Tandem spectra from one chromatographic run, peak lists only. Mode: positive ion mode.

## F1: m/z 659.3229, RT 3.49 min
133.0849 1%
385.3696 1%
599.3203 1%
599.7273 1%
624.4680 1%
650.9593 1%
659.3190 100%

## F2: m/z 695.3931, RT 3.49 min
59.0625 5%
580.5372 5%
635.1784 1%
635.4078 1%
635.4532 13%
637.3375 2%
637.4088 2%
657.4352 1%
659.2150 1%
695.3928 100%

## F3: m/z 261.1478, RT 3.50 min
54.9891 9%
98.9752 100%
99.9781 31%
116.9877 7%
128.9527 10%
139.9998 22%
140.9592 19%
141.0104 16%
159.0300 8%
159.0468 6%
160.0344 19%
177.0452 4%
201.0557 6%
201.0948 9%

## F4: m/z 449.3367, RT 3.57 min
59.0623 100%
121.0251 3%
135.1179 2%
149.0225 15%
279.2273 5%
343.0232 6%
389.3325 3%
414.2939 5%
431.3492 5%

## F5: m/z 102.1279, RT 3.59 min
58.0690 5%
60.0471 86%
60.0835 40%
74.0983 5%
102.1291 100%

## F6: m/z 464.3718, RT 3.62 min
74.0970 84%
89.1195 3%
165.0901 62%
171.1375 14%
223.0653 6%
263.1614 3%
326.9844 4%
341.0151 11%
359.0299 5%
429.0893 30%
429.3690 34%
432.3490 4%
446.3982 7%
464.3738 100%

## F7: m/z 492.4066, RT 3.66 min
100.1120 3%
101.1167 3%
102.1279 100%
251.0462 18%
307.1084 24%
363.1696 55%
391.2783 5%
419.2321 42%
432.3754 4%
433.2628 5%
436.2313 5%
451.3416 6%
475.2949 63%
492.4001 48%

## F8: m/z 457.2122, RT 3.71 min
246.1013 50%
247.1092 5%
323.2259 17%
337.2395 9%
341.2363 9%
345.1619 8%
355.2514 5%
397.2618 6%
397.2916 25%
401.2238 20%
415.3017 6%
440.1880 6%
442.1854 8%
457.2115 100%

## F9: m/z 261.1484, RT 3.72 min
56.9670 8%
98.9740 100%
99.9767 31%
140.0014 17%
141.0044 43%
158.9975 10%
159.0325 36%
160.0001 6%
160.0330 20%
160.0455 6%
178.0560 30%
201.0594 18%
219.0971 15%
261.1505 10%

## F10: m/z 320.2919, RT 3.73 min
69.0785 2%
139.9988 6%
303.2284 4%
320.2912 100%

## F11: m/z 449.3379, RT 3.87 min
59.0625 100%
389.3374 4%
417.3319 10%
431.3855 5%

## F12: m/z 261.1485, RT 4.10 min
56.9679 6%
71.9544 9%
93.0719 7%
98.9759 100%
99.9782 14%
116.9869 5%
131.0808 9%
140.0008 19%
141.0049 30%
141.0379 6%
160.0075 16%
160.0356 11%
201.0195 7%
201.0635 7%

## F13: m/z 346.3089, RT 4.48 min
98.9844 10%
174.9915 5%
176.9883 4%
220.9693 2%
250.9970 2%
252.9980 5%
262.9802 2%
263.9826 3%
285.8957 2%
286.1696 3%
329.0032 16%
329.0809 5%
329.3097 2%
346.3070 100%

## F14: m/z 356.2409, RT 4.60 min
95.0851 3%
118.9188 3%
162.9458 14%
180.9567 4%
253.1406 4%
262.2514 10%
304.3072 8%
322.3195 12%
324.2925 4%
338.3428 4%
339.3445 100%
347.2339 13%
347.7383 6%
356.2394 53%

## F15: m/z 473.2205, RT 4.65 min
147.0194 10%
147.1154 5%
165.0299 6%
210.9915 4%
229.0006 4%
249.0656 7%
305.0315 5%
305.1288 14%
361.0961 10%
361.1904 37%
413.2628 4%
417.1573 100%
417.2531 22%
473.2210 43%

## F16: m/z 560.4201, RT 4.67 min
88.1125 31%
205.1953 1%
387.2757 1%
455.3327 3%
525.4075 4%
560.4191 100%

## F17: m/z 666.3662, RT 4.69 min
279.1134 2%
335.1761 2%
433.1539 2%
453.1220 3%
509.1838 11%
565.2461 9%
621.3098 95%
666.3680 100%

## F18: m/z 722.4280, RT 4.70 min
100.1125 1%
102.1284 26%
279.1129 1%
335.1781 1%
453.1218 1%
509.1836 4%
565.2451 3%
621.3083 34%
720.0994 1%
722.4279 100%

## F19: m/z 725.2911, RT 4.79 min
184.0725 4%
643.2908 100%
666.4835 2%
683.2280 3%
684.2352 22%
725.2939 40%

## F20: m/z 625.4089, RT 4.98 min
77.0366 1%
105.0704 19%
119.0468 1%
383.2763 2%
416.3352 1%
519.3451 2%
565.2485 1%
565.3224 2%
607.2835 1%
625.4089 100%

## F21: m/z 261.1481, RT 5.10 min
88.1119 5%
98.9748 100%
99.9791 31%
139.9996 37%
140.0094 6%
141.0028 17%
159.0116 13%
159.0320 18%
160.0343 9%
178.9557 9%
201.0622 37%

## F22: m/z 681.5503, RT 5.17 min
468.4741 2%
474.4649 1%
492.4769 1%
498.4852 21%
621.3138 1%
622.4768 34%
681.5511 100%

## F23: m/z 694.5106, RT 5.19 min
280.2631 2%
346.0125 2%
448.7817 4%
449.2819 2%
474.4651 9%
475.4678 2%
492.4751 11%
493.4797 2%
624.4034 2%
654.4161 4%
664.9785 9%
665.4800 5%
692.2861 1%
694.5152 100%

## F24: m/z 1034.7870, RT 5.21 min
514.4572 6%
638.4482 16%
639.4532 3%
697.5229 100%
698.5275 21%
1034.7900 42%

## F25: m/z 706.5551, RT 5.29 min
124.9988 1%
163.1136 2%
184.0725 21%
185.0754 4%
186.0767 2%
219.1712 1%
220.1764 1%
493.4896 2%
523.5043 5%
633.3345 1%
647.4940 15%
689.3893 1%
689.4058 1%
706.5590 100%

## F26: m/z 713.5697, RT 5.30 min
86.0977 4%
162.9551 8%
184.0724 26%
530.4312 10%
540.4722 4%
654.4249 100%
664.4627 5%
665.4674 4%
702.5670 6%
703.5742 4%

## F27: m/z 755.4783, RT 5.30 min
184.0719 40%
514.4535 11%
572.4961 31%
638.4608 19%
696.4435 15%
696.4674 4%
696.4946 32%
697.5250 94%
723.5411 14%
724.5395 9%
725.5170 7%
755.4848 100%

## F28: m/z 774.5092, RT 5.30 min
184.0726 7%
185.0804 2%
591.4382 15%
591.4937 3%
655.4210 2%
715.4309 18%
715.4918 2%
723.5407 3%
756.5295 1%
774.5112 100%

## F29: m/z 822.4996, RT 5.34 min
184.0723 6%
500.4865 1%
525.2474 1%
540.4772 17%
586.3227 2%
604.3278 1%
639.4932 1%
664.4692 7%
665.4731 1%
723.5402 4%
724.5450 1%
725.5453 1%
763.4944 1%
822.5013 100%

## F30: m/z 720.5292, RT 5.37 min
184.0731 3%
280.2633 1%
461.7912 3%
462.2903 1%
500.4802 10%
501.4856 3%
518.4938 8%
519.4963 2%
524.4951 1%
651.4213 1%
680.4290 4%
690.9954 7%
691.4979 5%
720.5331 100%

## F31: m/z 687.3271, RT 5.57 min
184.0703 100%
203.1827 20%
251.2488 23%

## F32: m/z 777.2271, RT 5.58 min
184.0730 47%
185.0751 9%
186.0766 5%
572.4749 16%
592.5488 7%
593.4541 22%
594.4562 100%
690.5667 7%
695.5641 8%
711.5444 10%
717.4520 10%
718.4490 96%
775.0075 7%
777.2368 10%

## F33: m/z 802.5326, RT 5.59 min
146.9824 1%
184.0736 1%
219.1740 27%
220.1772 12%
597.4868 2%
619.4684 10%
729.4676 1%
743.4633 9%
785.5274 4%
802.5405 100%

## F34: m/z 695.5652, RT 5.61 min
482.4885 3%
488.4810 1%
506.4910 1%
512.5003 16%
580.5383 1%
636.4922 30%
695.5659 100%

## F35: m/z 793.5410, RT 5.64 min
162.9557 3%
184.0725 15%
185.0737 2%
479.3634 2%
491.2891 2%
528.4725 8%
610.4332 5%
652.4686 14%
711.5397 40%
732.0499 2%
733.4194 5%
734.4229 46%
776.5155 2%
793.5511 100%

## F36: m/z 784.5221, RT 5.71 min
184.0720 100%
185.0752 8%
219.1739 87%
593.4507 23%
601.4808 22%
717.4436 12%
725.4730 15%
725.4898 9%
726.5005 4%

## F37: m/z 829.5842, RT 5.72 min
184.0723 7%
219.1728 2%
451.2961 1%
547.4681 1%
548.4722 1%
646.4802 2%
769.4829 2%
770.4772 2%
811.5966 1%
822.4688 1%
829.5824 100%

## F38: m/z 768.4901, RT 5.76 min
162.9551 3%
184.0726 10%
547.4713 1%
569.4559 3%
585.4243 2%
585.5120 1%
627.5339 1%
693.4467 2%
709.4216 19%
709.4885 1%
752.5137 2%
766.0598 1%
768.4941 100%

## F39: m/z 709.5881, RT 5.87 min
186.0788 1%
187.0795 1%
341.2982 2%
496.5069 3%
520.5097 2%
526.5157 15%
649.5114 2%
650.5059 30%
709.5812 100%

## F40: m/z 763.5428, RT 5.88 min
184.0720 15%
444.2183 6%
503.2917 9%
542.4886 14%
578.5236 9%
580.5037 8%
622.4854 12%
666.4784 16%
705.5851 21%
725.5560 42%
726.5569 11%
733.5348 22%
734.0440 11%
763.5505 100%

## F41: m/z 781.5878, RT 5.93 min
124.9999 5%
184.0730 100%
185.0759 34%
779.0383 7%

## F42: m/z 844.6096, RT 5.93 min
184.0720 5%
185.0755 1%
252.2669 1%
264.2684 10%
490.4977 1%
502.4961 5%
504.5130 2%
520.5082 5%
661.4581 1%
682.5533 1%
757.5576 1%
781.5541 1%
785.4506 3%
844.6129 100%

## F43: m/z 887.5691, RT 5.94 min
184.0728 34%
185.0767 5%
269.2232 5%
341.3034 15%
565.3187 2%
583.3250 2%
627.5320 100%
703.5723 7%
704.5761 37%
756.5499 2%
802.5335 5%
805.5492 9%
884.7307 3%
887.5638 49%

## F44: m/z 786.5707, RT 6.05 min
124.9997 5%
184.0726 100%
185.0758 20%
186.0771 14%
187.0801 3%
603.4945 5%
645.4836 8%
726.5608 8%
727.4722 4%
728.5182 5%
743.4601 5%
783.5744 10%
784.0526 2%

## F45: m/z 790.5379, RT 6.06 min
146.9817 1%
184.0727 5%
369.3508 5%
404.3885 2%
585.4822 2%
601.5120 1%
607.4681 16%
649.5158 1%
731.4605 11%
731.5096 1%
751.5676 1%
752.5775 1%
778.5315 1%
790.5366 100%

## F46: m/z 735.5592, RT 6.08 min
184.0716 13%
186.0768 4%
502.5004 5%
520.5125 3%
522.5203 7%
523.4766 8%
528.5131 11%
545.4543 5%
546.5229 12%
552.5310 59%
594.5148 6%
676.5243 100%
706.0225 9%
706.5191 11%

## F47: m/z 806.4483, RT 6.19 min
86.0981 4%
125.0004 8%
184.0731 100%
184.9572 9%
496.3397 5%
550.3285 2%
803.9741 16%

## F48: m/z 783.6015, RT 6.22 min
125.0003 5%
184.0733 100%
185.0761 33%
781.0435 7%

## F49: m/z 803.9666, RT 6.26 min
146.9818 5%
184.0734 7%
313.2734 2%
489.2388 3%
599.5007 8%
621.4841 91%
745.4766 100%
801.9556 2%

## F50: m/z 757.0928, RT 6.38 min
184.0728 100%
185.0751 9%

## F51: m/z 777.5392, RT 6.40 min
184.0727 4%
478.3284 12%
479.3319 1%
490.2921 1%
502.3275 17%
503.3302 2%
575.5004 6%
605.5506 2%
637.4169 2%
649.4210 5%
649.9238 3%
664.2669 2%
737.4418 2%
777.5400 100%

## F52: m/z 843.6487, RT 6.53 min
86.0973 5%
184.0723 9%
185.0750 1%
198.0885 2%
660.5010 2%
760.5708 1%
772.5824 10%
784.4845 1%
784.5801 6%
785.5853 27%
806.5616 1%
820.5715 1%
843.6534 100%

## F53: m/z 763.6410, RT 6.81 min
125.0000 3%
184.0732 100%
185.0762 49%
186.0777 39%
187.0804 6%
761.1349 5%

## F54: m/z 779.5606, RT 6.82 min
184.0729 2%
478.3273 10%
479.3322 1%
491.3041 1%
504.3427 14%
505.3462 2%
577.5153 5%
596.5367 4%
638.4301 1%
651.4366 5%
651.9386 2%
720.5307 6%
739.4501 1%
779.5566 100%

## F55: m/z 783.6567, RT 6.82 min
146.9811 4%
184.0730 100%
185.0753 3%
578.5199 6%
599.4984 3%
600.5029 18%
723.4916 2%
724.4951 25%
765.6263 3%

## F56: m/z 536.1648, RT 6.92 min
73.0499 4%
147.0668 12%
149.0444 7%
221.0858 5%
281.0516 100%
299.0603 30%
326.9663 15%
341.0196 13%
344.9789 4%
359.0311 4%
415.0377 34%
503.1072 45%
519.1364 30%
536.1662 94%

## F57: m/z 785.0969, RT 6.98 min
124.9998 2%
184.0733 100%
185.0757 11%
783.0674 2%

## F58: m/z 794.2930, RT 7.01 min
184.0735 100%
653.5499 63%
792.0446 3%

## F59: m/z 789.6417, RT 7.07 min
125.0000 2%
184.0734 100%
185.0764 44%
186.0777 31%
187.0803 4%
787.0682 5%

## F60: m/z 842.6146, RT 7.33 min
184.0730 24%
185.0755 5%
186.0773 5%
659.5357 5%
662.6136 1%
680.6184 4%
723.5492 3%
782.4647 2%
782.4933 1%
782.6233 5%
783.5300 22%
838.6258 4%
838.6454 2%
842.6025 100%

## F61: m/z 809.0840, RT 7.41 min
146.9812 10%
184.0730 100%
604.5387 11%
624.5623 14%
625.5685 54%
626.5175 34%
626.5728 50%
748.5637 11%
749.5047 12%
749.5627 50%
750.5081 45%
750.5643 95%
807.0602 9%
809.0941 61%

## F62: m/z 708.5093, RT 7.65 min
439.2022 6%
495.2644 20%
551.3273 30%
607.3893 38%
663.4521 72%
708.5102 100%

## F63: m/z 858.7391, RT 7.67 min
86.0965 6%
184.0712 6%
185.0714 1%
198.0885 3%
675.5339 19%
696.6443 2%
787.6685 3%
793.5639 1%
798.6511 3%
799.5240 25%
799.6755 1%
800.6714 18%
829.1283 2%
858.7395 100%

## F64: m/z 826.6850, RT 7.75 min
184.0723 19%
185.0753 2%
264.2675 2%
616.5987 1%
628.6021 3%
630.6107 1%
646.6133 5%
685.5419 1%
767.4961 2%
767.5529 4%
783.5330 1%
808.6647 11%
823.9975 1%
826.6728 100%

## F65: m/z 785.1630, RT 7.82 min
184.0721 100%
185.0738 3%
605.6024 7%
767.6467 11%
783.1583 3%

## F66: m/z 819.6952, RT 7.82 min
184.0720 16%
517.8522 3%
586.5903 5%
604.6016 6%
612.6054 6%
626.5829 19%
630.6153 7%
631.6155 4%
636.6232 7%
750.5777 14%
760.6155 20%
790.1121 13%
790.6115 9%
819.6898 100%

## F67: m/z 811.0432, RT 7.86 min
146.9814 3%
184.0728 53%
264.2680 5%
626.5821 11%
627.5870 64%
628.5898 27%
630.6190 7%
631.6180 4%
750.5759 8%
751.5793 100%
752.5294 5%
752.5820 67%
792.6709 10%
793.6747 12%

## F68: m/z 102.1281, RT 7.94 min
58.0670 11%
60.0475 51%
60.0837 37%
72.0818 1%
74.0988 5%
102.1295 100%

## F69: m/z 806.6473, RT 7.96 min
184.0732 9%
361.2765 3%
387.2903 1%
420.3248 1%
446.3395 2%
601.5123 2%
617.5807 1%
623.4980 5%
747.4921 5%
747.5918 1%
747.6346 1%
777.1019 1%
803.9850 2%
806.6448 100%

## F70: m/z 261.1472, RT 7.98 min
98.9752 100%
98.9992 11%
99.9790 27%
140.0007 67%
141.0047 23%
158.9990 19%
159.0333 19%
160.0355 5%
177.0082 5%
261.1446 48%

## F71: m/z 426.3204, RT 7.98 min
86.0982 1%
118.9198 3%
162.9463 18%
180.9562 3%
184.0728 2%
222.0197 4%
240.0312 3%
262.2528 9%
263.2561 2%
264.2688 4%
411.3151 2%
417.3135 19%
417.8149 5%
426.3186 100%

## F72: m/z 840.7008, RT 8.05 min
86.0971 1%
184.0723 40%
185.0766 4%
635.5773 1%
657.5671 5%
657.5894 2%
763.4898 1%
780.5532 2%
780.6100 2%
781.5643 19%
781.6224 4%
822.6937 2%
837.9523 1%
840.6947 100%

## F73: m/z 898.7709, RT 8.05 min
86.0973 4%
184.0725 1%
198.0879 4%
693.6118 4%
715.5963 10%
827.6956 5%
839.5907 43%
869.1154 1%
898.7688 100%

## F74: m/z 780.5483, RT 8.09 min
146.9808 1%
184.0719 3%
252.2660 1%
264.2670 20%
282.2781 1%
575.4999 3%
588.6041 1%
597.4835 11%
600.6077 7%
602.6219 2%
618.6156 4%
721.4750 13%
745.6254 1%
780.5496 100%

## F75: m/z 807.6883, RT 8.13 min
184.0724 2%
594.6161 1%
600.6006 1%
618.6211 1%
624.4996 1%
624.5704 2%
624.6251 8%
748.4924 1%
748.5616 2%
748.6165 21%
807.6915 100%

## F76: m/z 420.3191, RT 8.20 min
149.0212 4%
162.9466 19%
180.9563 4%
222.0189 4%
240.0300 3%
250.2586 2%
264.2678 11%
313.0041 9%
325.0404 8%
392.3120 3%
405.3087 2%
411.3149 24%
411.8149 6%
420.3192 100%

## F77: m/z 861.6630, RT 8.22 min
522.8442 2%
640.5982 3%
678.5496 3%
678.6144 5%
764.5899 4%
802.1102 2%
802.5402 2%
802.5985 12%
803.6876 3%
823.6639 12%
824.6687 4%
831.6431 6%
832.1527 6%
861.6684 100%

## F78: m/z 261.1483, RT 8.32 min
98.9757 100%
99.9792 29%
116.9834 9%
117.9872 9%
140.0012 39%
141.0041 25%
141.0381 13%
158.9907 9%
159.0320 26%
160.0354 23%
177.0030 11%
177.0481 8%
201.0597 14%
220.0911 6%

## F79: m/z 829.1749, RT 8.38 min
184.0720 100%
185.0762 13%
198.0871 58%
392.3839 5%
638.6191 4%
638.6417 10%
654.6062 7%
762.6293 27%
778.6046 17%
799.6292 12%
820.6989 5%
821.6594 5%
821.7063 37%
829.1710 74%

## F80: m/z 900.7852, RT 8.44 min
86.0965 5%
184.0732 1%
198.0870 3%
695.6321 2%
717.6135 4%
829.7125 6%
837.6702 1%
840.6854 1%
841.6033 18%
900.7843 100%

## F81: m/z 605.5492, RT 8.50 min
236.2369 64%
237.2397 36%
250.2531 10%
251.2538 7%
252.2682 8%
253.2718 7%
254.2477 10%
255.2495 7%
264.2680 100%
265.2713 79%
282.2775 15%
283.2818 11%
575.5928 10%
587.5925 36%

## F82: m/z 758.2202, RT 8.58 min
147.0648 1%
184.0726 34%
207.0313 1%
221.0850 3%
281.0508 16%
299.0612 4%
326.9636 1%
341.0166 7%
355.0690 6%
359.0290 1%
415.0361 6%
429.0870 10%
503.1065 14%
758.2210 100%

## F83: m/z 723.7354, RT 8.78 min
59.0614 14%
59.0687 9%
88.1131 8%
454.2157 9%
524.4695 11%
577.5153 11%
607.3947 11%
663.4549 64%
663.5614 12%
664.4592 10%
705.6227 10%
706.4961 100%
707.5059 10%
723.7361 26%

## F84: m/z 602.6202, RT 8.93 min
96.0900 1%
252.2686 44%
266.2830 3%
280.3016 14%
525.8967 8%
543.9019 2%
602.6221 100%

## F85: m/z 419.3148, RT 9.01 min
71.0855 2%
85.1031 7%
121.0256 6%
127.1501 6%
141.1114 9%
149.0219 45%
251.0516 27%
293.1708 26%
307.1118 13%
340.9324 14%
355.3210 4%
401.1201 11%
401.3476 8%
419.3180 100%

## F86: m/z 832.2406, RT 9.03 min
184.0720 7%
221.0817 3%
281.0501 7%
341.0165 2%
355.0682 24%
415.0380 4%
429.0861 6%
503.1059 3%
601.5105 2%
649.5141 8%
772.6057 2%
772.6293 2%
773.5060 10%
832.2385 100%

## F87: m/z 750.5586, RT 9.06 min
88.1128 14%
387.2863 1%
432.3516 8%
450.3638 4%
492.3786 2%
609.5173 2%
697.6718 2%
709.3783 10%
709.4006 1%
721.5737 4%
733.5330 1%
733.6343 2%
748.2032 3%
750.5556 100%

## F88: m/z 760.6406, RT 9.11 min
184.0730 78%
439.3773 4%
461.3618 10%
463.3788 15%
465.3948 16%
487.3781 11%
489.3946 5%
571.4732 5%
573.4880 13%
575.5093 5%
599.5012 6%
601.5208 19%
743.6170 7%
760.6382 100%

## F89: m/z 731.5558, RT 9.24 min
74.0973 1%
184.0720 14%
185.0767 1%
629.5312 2%
647.5479 1%
713.6750 2%
731.5566 100%

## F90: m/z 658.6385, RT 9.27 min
360.3516 19%
640.6273 100%
658.6467 45%

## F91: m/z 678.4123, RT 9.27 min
264.2686 8%
292.3001 14%
310.3094 2%
360.3510 2%
361.3561 5%
362.3598 5%
363.3589 4%
641.6335 5%
642.6440 10%
643.6375 100%
660.6639 55%

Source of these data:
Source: Homo sapiens
Preparation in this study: Serum lipid extraction.
Clinical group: benign multiple sclerosis
Method: LC-QTOF positive mode
Material: serum
Project: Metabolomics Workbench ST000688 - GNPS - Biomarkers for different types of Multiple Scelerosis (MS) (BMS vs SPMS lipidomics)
